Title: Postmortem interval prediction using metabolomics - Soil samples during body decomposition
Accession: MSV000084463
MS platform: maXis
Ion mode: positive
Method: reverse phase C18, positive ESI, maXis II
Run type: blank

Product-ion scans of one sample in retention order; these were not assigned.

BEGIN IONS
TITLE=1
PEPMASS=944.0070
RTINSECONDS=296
349.1914 100
414.8699 86
433.0871 80
446.9322 96
449.1442 86
603.1411 78
748.0634 75
903.0469 88
907.2809 84
917.4758 80
END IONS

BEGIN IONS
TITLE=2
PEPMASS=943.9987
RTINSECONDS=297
203.1107 14
222.1064 12
223.0973 12
267.0009 12
283.0245 14
337.1029 20
338.0834 14
559.2115 16
679.6805 20
943.9885 100
END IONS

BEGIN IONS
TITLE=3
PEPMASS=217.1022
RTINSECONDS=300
105.0347 100
106.0161 12
106.0371 14
160.9905 15
178.9847 15
197.0050 19
214.9668 20
215.0129 14
217.1031 65
END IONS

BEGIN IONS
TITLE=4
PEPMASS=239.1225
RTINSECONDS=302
93.0686 12
163.0703 100
164.0851 8
END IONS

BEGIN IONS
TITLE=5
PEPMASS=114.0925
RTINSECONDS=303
113.9619 36
114.0624 33
114.0906 100
END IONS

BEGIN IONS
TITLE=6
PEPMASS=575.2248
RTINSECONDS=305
97.0985 10
255.7698 9
261.1040 34
262.1143 12
337.1100 72
338.0737 14
338.1153 30
365.1335 100
366.1372 16
493.2881 9
END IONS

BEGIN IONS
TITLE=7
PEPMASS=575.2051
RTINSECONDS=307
233.0758 10
261.0784 19
261.1064 31
262.1163 9
337.0975 100
338.0745 13
338.1104 20
365.0347 9
365.1373 55
366.1459 17
END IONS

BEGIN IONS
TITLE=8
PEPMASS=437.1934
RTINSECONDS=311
180.9823 55
215.0216 44
303.1125 100
339.1892 62
360.2506 51
399.0696 65
432.8027 45
435.0317 21
END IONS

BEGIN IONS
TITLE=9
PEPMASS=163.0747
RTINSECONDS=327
105.0355 39
163.0725 100
END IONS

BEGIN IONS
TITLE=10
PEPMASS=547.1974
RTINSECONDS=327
233.0590 8
233.0857 13
285.0627 3
302.1272 4
337.1014 100
338.1061 25
339.1106 4
462.9659 4
511.1095 4
520.9025 3
END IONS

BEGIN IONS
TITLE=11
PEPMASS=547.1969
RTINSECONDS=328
233.0745 15
234.0867 3
235.0803 3
247.9458 4
249.8839 4
336.9938 3
337.1067 100
338.1096 16
506.2039 2
545.2838 3
END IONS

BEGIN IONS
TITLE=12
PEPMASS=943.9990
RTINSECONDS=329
131.0858 73
219.0062 100
249.0360 66
262.1103 75
317.0497 60
407.9988 71
454.9091 57
510.0319 72
663.3386 82
940.3121 53
END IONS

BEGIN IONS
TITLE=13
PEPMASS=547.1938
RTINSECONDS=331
233.0231 4
233.0741 13
274.1049 3
291.0016 4
337.1056 100
337.8842 3
338.0638 3
338.1037 10
339.1097 8
357.2257 3
END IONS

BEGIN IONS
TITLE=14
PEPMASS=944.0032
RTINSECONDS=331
283.2219 85
338.0990 97
343.2185 76
366.0499 100
384.8745 60
433.1152 52
624.7961 51
659.0222 78
703.9852 58
757.0919 75
END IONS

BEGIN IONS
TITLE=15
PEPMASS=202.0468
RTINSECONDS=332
160.0605 15
183.0347 14
185.1044 13
202.0477 100
END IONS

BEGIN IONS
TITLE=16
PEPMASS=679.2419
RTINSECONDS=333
267.1022 1
337.0194 2
337.1049 43
338.0648 3
338.1046 9
339.0906 2
340.0974 1
365.1348 100
366.1415 21
367.1458 3
END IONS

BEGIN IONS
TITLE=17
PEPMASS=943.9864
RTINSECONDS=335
233.0878 41
337.1071 100
365.0784 56
377.1404 53
398.2268 42
420.9631 47
432.9065 47
629.1909 43
901.0804 40
940.7716 45
END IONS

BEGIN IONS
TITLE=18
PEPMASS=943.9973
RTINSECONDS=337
243.1012 14
251.1535 12
267.0522 15
268.9980 19
453.9719 9
608.9641 19
626.8506 10
887.1484 13
923.1578 12
944.0010 100
END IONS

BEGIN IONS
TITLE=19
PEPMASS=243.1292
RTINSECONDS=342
150.1196 53
183.1052 100
202.1744 54
207.1339 71
225.1347 59
227.0585 97
END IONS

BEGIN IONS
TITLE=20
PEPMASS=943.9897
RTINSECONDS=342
207.1047 95
258.9771 100
294.1511 43
328.9633 55
332.6528 46
337.0089 33
337.0772 55
443.2232 39
904.0835 45
941.4650 40
END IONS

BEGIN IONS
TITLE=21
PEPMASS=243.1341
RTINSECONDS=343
125.9150 100
180.0452 67
END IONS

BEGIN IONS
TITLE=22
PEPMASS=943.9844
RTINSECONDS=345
253.0315 9
337.0950 9
344.0443 5
478.2527 6
485.1536 8
573.1918 5
594.0967 5
663.1799 4
688.1870 6
943.9922 100
END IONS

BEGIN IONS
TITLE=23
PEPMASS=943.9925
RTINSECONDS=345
337.1212 11
365.0674 7
504.8980 11
661.2249 7
683.8501 7
694.3102 9
754.1755 8
897.2216 9
941.9761 10
943.9900 100
END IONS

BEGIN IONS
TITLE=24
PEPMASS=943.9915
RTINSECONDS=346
233.0666 7
261.1255 10
337.1019 14
459.0360 5
481.4273 5
615.0892 7
663.3091 6
733.9498 5
887.0784 6
943.9919 100
END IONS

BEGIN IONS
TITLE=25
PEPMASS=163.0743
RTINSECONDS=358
105.0324 55
163.0775 100
END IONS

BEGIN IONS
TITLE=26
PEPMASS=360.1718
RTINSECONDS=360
105.0130 9
105.0384 7
163.0401 7
163.0765 100
164.0464 7
168.0516 6
177.0964 5
325.0342 7
334.2417 6
339.2312 6
END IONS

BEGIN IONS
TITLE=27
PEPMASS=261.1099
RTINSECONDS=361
134.9904 100
194.9384 43
203.0244 78
END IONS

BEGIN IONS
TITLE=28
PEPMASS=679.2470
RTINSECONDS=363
243.0925 1
337.1013 55
338.1040 13
365.0336 2
365.1330 100
366.0578 2
366.1349 22
367.1396 5
END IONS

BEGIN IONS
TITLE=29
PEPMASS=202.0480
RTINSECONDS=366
117.0948 8
141.0448 11
161.0990 10
183.1400 8
202.0463 100
END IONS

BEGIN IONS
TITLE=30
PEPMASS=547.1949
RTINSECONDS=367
115.9594 5
229.9124 7
233.0708 20
241.1077 5
249.1046 5
337.1022 100
338.0417 6
338.0992 17
351.1556 5
526.9927 5
END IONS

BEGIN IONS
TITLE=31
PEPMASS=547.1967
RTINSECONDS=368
231.0169 3
233.0796 10
236.1700 3
300.0048 3
335.1656 4
337.0184 4
337.1055 100
338.0653 6
338.1010 15
511.1076 4
END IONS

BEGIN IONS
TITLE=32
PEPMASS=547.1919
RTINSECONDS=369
177.0519 3
233.0288 4
233.0792 16
234.0866 5
235.0913 4
336.9988 6
337.1041 100
338.1003 38
378.9802 3
545.2010 3
END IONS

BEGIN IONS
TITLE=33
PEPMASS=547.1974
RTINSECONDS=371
233.0745 33
249.0837 4
255.1934 5
311.1170 5
319.1543 5
337.0365 8
337.1006 100
338.1033 14
339.1093 11
419.0746 6
END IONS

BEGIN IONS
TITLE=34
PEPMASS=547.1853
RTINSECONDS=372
232.8800 9
233.0130 6
233.0764 28
235.0836 9
267.0705 7
336.9980 9
337.0979 100
338.1002 25
340.0852 9
526.9695 7
END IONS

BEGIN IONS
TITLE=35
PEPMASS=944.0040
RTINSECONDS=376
200.1091 13
249.1419 11
337.0347 11
351.2073 10
422.8491 13
436.1047 15
441.7615 14
584.1664 11
591.0234 14
943.9990 100
END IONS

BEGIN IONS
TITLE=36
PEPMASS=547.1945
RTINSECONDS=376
233.0719 24
234.0878 6
274.0410 6
319.9459 8
337.0489 9
337.1014 100
338.0592 7
338.1044 18
339.8446 8
357.2462 6
END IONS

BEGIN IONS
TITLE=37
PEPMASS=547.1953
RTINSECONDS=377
159.0682 5
202.1155 5
233.0766 20
301.1273 4
337.0058 5
337.0537 6
337.1005 100
338.1046 18
417.0805 7
527.2913 4
END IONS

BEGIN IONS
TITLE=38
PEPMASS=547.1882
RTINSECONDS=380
115.9646 6
233.0592 12
233.0811 13
234.0772 5
237.1033 7
337.0453 14
337.1028 100
338.0642 8
338.1078 11
339.0860 7
END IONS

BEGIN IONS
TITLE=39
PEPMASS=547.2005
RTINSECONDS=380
121.0663 5
233.0734 14
239.2316 4
319.2043 3
337.0145 5
337.1030 100
338.0136 3
338.1104 18
339.1089 4
353.2461 3
END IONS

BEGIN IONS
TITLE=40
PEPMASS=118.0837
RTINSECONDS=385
107.0197 25
118.0865 100
END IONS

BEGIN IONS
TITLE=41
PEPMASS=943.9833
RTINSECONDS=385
83.0320 65
178.0943 43
338.1188 100
400.1913 43
481.3507 44
579.2173 48
601.0923 53
629.0548 49
632.7035 62
842.9948 45
END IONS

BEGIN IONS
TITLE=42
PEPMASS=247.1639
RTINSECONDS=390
124.0849 100
206.1363 36
215.0209 32
END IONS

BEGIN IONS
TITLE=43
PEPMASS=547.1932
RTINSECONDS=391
233.0573 4
233.0814 4
262.1104 4
289.1352 3
322.9365 5
336.0565 5
337.0383 13
337.0995 100
338.1048 20
365.1294 4
END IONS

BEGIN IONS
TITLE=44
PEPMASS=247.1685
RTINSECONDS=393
124.0870 100
247.1714 34
END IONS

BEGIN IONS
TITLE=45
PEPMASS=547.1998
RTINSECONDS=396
219.0605 4
233.0770 12
234.0533 6
247.8913 4
261.0769 4
261.1183 4
337.1044 100
338.0971 17
339.0111 4
365.1498 6
END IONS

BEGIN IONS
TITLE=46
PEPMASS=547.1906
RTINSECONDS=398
196.0250 6
233.0638 7
246.2223 7
325.0250 7
336.9998 14
337.0231 7
337.0955 100
338.0822 17
406.0732 7
431.9244 7
END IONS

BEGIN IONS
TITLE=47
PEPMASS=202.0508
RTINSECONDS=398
111.0703 65
127.0724 100
146.8335 22
END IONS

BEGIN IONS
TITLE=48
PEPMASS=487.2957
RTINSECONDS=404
263.0416 28
264.0498 15
319.0963 16
337.1196 15
375.1205 28
375.1619 44
431.2317 100
432.2268 15
433.2211 16
487.2884 73
END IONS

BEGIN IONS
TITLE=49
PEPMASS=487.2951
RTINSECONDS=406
263.0514 48
318.1565 12
319.1089 47
375.1656 93
376.1379 22
376.1706 31
431.1366 13
431.2328 100
432.2296 45
487.2897 98
END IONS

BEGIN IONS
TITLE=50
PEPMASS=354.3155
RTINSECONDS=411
99.0637 17
145.0848 18
265.1734 19
313.3670 16
324.9523 17
331.2992 100
332.3005 16
333.2970 16
352.3076 17
354.3152 77
END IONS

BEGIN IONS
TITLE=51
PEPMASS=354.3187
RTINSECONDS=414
97.0960 15
129.0700 17
147.0838 16
153.0931 16
267.2283 17
331.2581 22
331.2991 100
332.2815 16
332.3149 22
352.3383 16
END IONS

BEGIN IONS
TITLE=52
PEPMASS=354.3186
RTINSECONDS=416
157.0980 22
182.9293 29
230.1498 18
313.2565 20
313.2921 37
314.2978 27
331.2230 23
331.3035 100
332.2952 39
354.3229 88
END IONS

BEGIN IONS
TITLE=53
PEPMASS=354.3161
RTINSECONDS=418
95.0176 21
147.0864 29
168.0890 19
219.1665 22
251.2803 20
313.2937 38
315.3151 18
331.2912 93
349.3102 31
354.3161 100
END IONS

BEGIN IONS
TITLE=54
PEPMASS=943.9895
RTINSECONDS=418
249.8979 20
335.1776 21
337.1029 48
346.0498 28
366.0948 32
406.0350 17
492.2456 14
594.0109 18
671.3208 16
943.9905 100
END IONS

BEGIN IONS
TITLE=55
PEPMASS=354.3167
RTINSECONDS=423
97.0969 25
113.0275 24
117.0660 47
216.9098 20
239.0741 21
313.2763 18
314.3013 27
331.3066 100
332.3088 51
354.3171 85
END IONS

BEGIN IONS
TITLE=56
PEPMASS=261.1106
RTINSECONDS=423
189.1739 11
261.1096 100
END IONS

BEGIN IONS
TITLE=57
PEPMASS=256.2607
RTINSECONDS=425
135.1180 9
180.1113 15
217.8526 8
219.0642 10
237.2219 11
239.1293 15
256.2609 100
END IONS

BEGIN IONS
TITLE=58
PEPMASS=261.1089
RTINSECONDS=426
111.0448 6
194.8595 10
203.0658 6
240.2879 6
243.2284 5
259.1209 11
261.1060 100
END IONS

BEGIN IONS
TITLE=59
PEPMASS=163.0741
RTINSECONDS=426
105.0367 100
156.5659 77
END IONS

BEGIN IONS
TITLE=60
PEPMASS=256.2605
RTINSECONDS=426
97.0977 15
103.0753 21
143.0995 23
157.0767 27
157.1209 18
163.1422 23
195.1097 18
219.2056 42
238.1652 28
256.2632 100
END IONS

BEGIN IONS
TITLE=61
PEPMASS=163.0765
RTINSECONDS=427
105.0117 44
105.0307 100
END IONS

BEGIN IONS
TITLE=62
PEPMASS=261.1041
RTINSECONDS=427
168.0798 64
183.1432 98
228.1668 100
END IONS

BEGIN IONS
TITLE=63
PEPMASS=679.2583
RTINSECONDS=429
336.9926 2
337.1013 47
338.0314 2
338.1079 8
339.1001 1
365.1345 100
365.2336 1
366.0552 2
366.1382 20
367.1345 3
END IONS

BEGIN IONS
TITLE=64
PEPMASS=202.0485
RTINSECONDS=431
183.1453 9
202.0456 100
END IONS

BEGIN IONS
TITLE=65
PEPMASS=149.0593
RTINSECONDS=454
105.0264 36
149.0610 100
END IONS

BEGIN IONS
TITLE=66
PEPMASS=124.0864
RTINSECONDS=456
115.9607 5
124.0866 100
END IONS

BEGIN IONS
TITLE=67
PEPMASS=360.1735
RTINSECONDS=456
105.0209 7
113.1365 8
163.0718 100
164.0559 8
164.0770 7
207.1097 9
217.0911 11
341.2067 11
357.8860 6
358.3406 7
END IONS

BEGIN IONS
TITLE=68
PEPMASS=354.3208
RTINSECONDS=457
117.0766 10
153.0791 11
189.0011 9
230.1310 10
313.2885 26
314.3015 12
331.3042 76
332.2640 16
349.3121 9
354.3166 100
END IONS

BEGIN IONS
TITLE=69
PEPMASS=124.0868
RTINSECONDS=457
107.0307 10
124.0878 100
END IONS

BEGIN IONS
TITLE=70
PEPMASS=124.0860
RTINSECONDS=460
77.7448 7
124.0874 100
END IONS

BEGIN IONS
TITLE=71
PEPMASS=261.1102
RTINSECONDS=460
129.0516 98
207.1490 98
233.0928 37
245.1531 100
END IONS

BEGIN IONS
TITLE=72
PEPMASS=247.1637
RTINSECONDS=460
124.0863 94
149.0973 26
181.2211 5
189.1179 19
206.1418 27
247.1631 100
END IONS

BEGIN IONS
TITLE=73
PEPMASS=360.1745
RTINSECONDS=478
105.0341 12
163.0485 18
163.0745 100
164.0380 7
164.0756 14
215.0147 6
224.1251 10
226.9617 8
301.2133 4
358.3101 10
END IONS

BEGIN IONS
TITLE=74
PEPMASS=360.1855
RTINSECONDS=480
105.0303 9
163.0210 6
163.0729 100
164.0823 17
173.1340 7
247.2279 6
267.2369 5
319.1359 7
341.3102 7
END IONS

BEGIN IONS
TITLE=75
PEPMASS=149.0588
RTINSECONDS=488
105.0314 13
149.0572 100
END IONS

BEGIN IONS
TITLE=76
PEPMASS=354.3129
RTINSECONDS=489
79.0282 11
235.2393 12
313.2927 12
331.2393 14
331.3000 100
332.3076 28
334.1859 12
334.2838 15
349.2494 11
349.3009 31
END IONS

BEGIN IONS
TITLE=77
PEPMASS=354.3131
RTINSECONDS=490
83.0796 11
129.0723 10
148.0580 9
313.2586 16
313.2993 10
331.2590 17
331.3039 100
332.2611 13
332.3075 37
354.3154 58
END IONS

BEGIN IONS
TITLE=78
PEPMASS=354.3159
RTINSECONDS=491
95.0183 7
97.0474 7
233.0822 10
313.2911 16
331.2504 9
331.2988 82
332.2977 14
349.2900 10
349.3167 9
354.3204 100
END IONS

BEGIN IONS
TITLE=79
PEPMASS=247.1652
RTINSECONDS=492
124.0878 100
148.0854 4
206.1312 26
231.1013 9
247.1632 60
END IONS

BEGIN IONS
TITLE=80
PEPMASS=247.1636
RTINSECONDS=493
124.0609 24
124.0860 100
125.0785 20
148.0801 27
165.1205 27
247.1608 70
END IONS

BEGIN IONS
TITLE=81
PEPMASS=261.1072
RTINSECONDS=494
203.1839 14
261.1083 100
END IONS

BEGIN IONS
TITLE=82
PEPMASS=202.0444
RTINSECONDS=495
162.9086 100
END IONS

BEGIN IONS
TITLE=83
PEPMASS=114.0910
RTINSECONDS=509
114.0579 21
114.0917 100
END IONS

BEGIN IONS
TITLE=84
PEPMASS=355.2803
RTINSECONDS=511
137.0988 10
295.1101 7
336.3057 5
353.1352 8
353.1738 10
353.2182 8
355.2794 100
END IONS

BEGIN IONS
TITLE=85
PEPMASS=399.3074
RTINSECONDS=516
261.2360 22
339.0859 42
388.0984 24
397.2169 51
397.3078 100
END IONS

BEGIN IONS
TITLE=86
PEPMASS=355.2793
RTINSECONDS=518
96.0876 57
192.1188 100
222.0385 46
233.0852 78
240.0504 43
265.0238 26
321.2941 57
END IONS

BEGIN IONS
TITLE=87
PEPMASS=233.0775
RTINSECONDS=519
233.0205 9
233.0696 100
END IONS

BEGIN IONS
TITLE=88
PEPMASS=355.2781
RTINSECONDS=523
222.0548 18
337.2765 7
353.2332 8
353.2594 10
355.2763 100
END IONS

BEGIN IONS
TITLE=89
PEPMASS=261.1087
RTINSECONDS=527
210.8625 4
261.1096 100
END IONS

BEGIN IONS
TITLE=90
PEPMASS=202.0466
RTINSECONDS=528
87.0345 19
167.9819 6
202.0464 100
END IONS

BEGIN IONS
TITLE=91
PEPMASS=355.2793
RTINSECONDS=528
151.0678 41
219.1053 100
222.0543 100
254.1352 82
343.2945 68
353.7137 57
END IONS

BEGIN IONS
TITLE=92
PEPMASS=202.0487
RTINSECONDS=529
87.0244 15
114.1312 15
172.0804 4
202.0492 100
END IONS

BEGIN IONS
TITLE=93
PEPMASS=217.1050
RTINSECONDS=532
84.0350 100
172.1667 82
211.8999 27
END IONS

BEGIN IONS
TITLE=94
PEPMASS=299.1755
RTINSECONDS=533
111.1164 27
179.1336 37
183.1093 20
193.1562 22
275.2624 25
279.2332 38
280.2282 21
281.2536 14
292.7691 8
299.1761 100
END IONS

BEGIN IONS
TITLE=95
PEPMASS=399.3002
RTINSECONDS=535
135.1060 8
267.9772 5
291.9799 6
321.1994 2
337.1152 6
339.1054 7
397.3204 3
399.2957 100
END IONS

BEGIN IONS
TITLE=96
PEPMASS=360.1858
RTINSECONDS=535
163.0158 12
163.0752 100
164.0799 41
164.1635 4
179.0893 6
299.2492 9
315.1746 7
333.2475 8
341.2607 8
343.1671 5
END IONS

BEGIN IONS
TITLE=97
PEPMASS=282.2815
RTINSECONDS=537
111.1240 13
159.0675 12
193.1591 7
219.2110 13
245.2165 13
247.1546 12
265.1257 15
265.1806 10
266.8534 10
282.2808 100
END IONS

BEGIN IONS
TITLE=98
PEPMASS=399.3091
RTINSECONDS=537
149.0462 15
163.0629 7
163.0992 12
184.8559 5
254.1656 3
329.1659 10
337.0729 16
337.1092 24
338.1099 7
399.3065 100
END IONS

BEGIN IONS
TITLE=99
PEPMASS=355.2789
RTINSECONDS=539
195.0926 5
222.0131 5
222.0614 7
253.1597 8
289.9876 7
353.2664 8
355.2765 100
END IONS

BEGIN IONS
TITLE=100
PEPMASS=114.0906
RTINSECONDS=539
113.0764 17
114.0483 15
114.0871 100
END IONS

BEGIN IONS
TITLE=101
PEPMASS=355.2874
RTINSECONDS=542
338.2683 100
END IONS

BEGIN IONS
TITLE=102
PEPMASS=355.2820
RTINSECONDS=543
185.1744 6
196.9996 7
198.1153 7
230.8885 9
240.0617 3
253.1403 5
297.2133 6
338.3380 8
353.2311 5
355.2827 100
END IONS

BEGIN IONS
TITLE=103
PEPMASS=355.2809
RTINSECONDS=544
222.0463 5
239.1500 2
269.1224 6
286.9755 8
353.0851 5
353.1479 7
353.2518 2
355.2801 100
END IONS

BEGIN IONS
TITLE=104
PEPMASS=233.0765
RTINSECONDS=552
179.1514 7
191.8379 5
233.0793 100
END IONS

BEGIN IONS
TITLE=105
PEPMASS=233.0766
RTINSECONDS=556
158.9981 4
177.1102 16
233.0758 100
END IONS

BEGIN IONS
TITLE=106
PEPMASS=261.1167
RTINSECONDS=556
155.0648 61
175.1217 100
192.0636 52
229.0165 83
243.1442 94
259.0738 86
END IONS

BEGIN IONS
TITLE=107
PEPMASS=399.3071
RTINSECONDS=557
163.0811 8
231.0929 12
299.1702 7
300.1247 8
337.1131 4
354.9966 11
363.2433 12
397.2608 7
397.3326 11
399.3048 100
END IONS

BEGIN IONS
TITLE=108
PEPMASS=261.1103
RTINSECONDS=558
187.0554 100
209.1175 32
END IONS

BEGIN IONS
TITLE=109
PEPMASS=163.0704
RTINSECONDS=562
105.0298 100
END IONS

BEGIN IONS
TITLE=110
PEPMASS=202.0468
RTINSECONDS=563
156.1332 12
182.9668 3
186.0804 7
202.0471 100
END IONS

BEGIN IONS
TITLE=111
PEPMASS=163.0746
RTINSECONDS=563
105.0362 100
END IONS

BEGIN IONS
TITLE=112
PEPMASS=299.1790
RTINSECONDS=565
183.1344 100
190.1055 36
251.2451 46
283.2429 62
297.2198 76
END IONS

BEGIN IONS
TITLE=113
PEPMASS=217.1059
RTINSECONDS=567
118.0880 100
184.0766 57
END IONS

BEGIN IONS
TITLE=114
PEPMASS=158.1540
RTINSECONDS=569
158.1535 100
158.3717 4
END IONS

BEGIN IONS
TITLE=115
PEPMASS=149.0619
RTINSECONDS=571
148.0831 11
148.9989 4
149.0235 8
149.0394 15
149.0633 100
149.0987 15
END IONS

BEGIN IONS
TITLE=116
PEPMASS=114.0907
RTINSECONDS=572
86.0613 9
95.0609 3
114.0884 100
END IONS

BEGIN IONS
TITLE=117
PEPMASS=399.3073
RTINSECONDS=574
163.0769 100
255.1191 30
290.9361 36
299.1269 43
337.1025 43
388.1926 21
397.3076 26
END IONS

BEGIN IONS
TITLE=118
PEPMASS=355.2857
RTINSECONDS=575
285.0227 81
312.1758 75
338.3464 72
353.0625 55
353.1993 100
END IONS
